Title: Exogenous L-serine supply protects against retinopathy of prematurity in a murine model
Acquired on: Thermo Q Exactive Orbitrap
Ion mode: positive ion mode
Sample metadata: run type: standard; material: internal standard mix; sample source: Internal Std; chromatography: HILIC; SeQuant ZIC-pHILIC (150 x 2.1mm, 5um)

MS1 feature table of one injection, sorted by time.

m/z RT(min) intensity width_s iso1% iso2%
135.1166 1.05 8.1e3 157 - -
473.3194 1.05 7.0e3 29 - -
111.0804 1.05 6.7e3 11 - -
474.8925 1.08 1.0e4 110 - -
84.7582 1.10 7.3e3 83 - -
304.2473 1.10 6.9e3 31 - -
368.4239 1.10 6.6e3 74 - -
152.1066 1.10 6.4e3 53 - -
74.0854 1.12 1.3e4 25 - -
721.6438 1.12 1.2e4 141 - -
420.3179 1.12 9.8e3 121 - -
515.4117 1.12 9.5e3 81 - -
292.0699 1.12 6.7e3 38 - -
74.1085 1.14 1.3e4 57 - -
750.5611 1.16 1.2e4 158 48 -
250.0854 1.16 9.4e3 149 - -
125.0960 1.16 8.7e3 80 - -
273.0391 1.16 8.6e3 109 - -
196.8837 1.16 7.8e3 103 - -
224.0441 1.16 7.1e3 98 - -
169.1330 1.16 7.0e3 110 - -
259.1896 1.16 6.6e3 17 - -
311.2568 1.16 6.3e3 71 - -
105.9536 1.18 5.3e4 5 - -
105.0449 1.18 2.0e4 156 - -
323.0006 1.18 1.0e4 101 - -
129.0545 1.18 6.4e3 17 - -
177.1269 1.18 6.1e3 16 - -
145.0142 1.21 3.4e4 7 - -
147.9769 1.23 1.4e4 128 - -
429.0110 1.23 8.0e3 65 - -
399.3458 1.23 7.2e3 25 - -
204.0137 1.23 6.7e3 27 - -
74.0853 1.25 1.4e4 12 - -
144.9498 1.27 3.8e4 27 - -
146.9475 1.27 1.7e4 43 - -
114.0693 1.27 8.7e3 55 - -
191.1101 1.27 7.1e3 66 - -
139.0751 1.27 6.3e3 26 - -
200.0730 1.27 6.2e3 21 - -
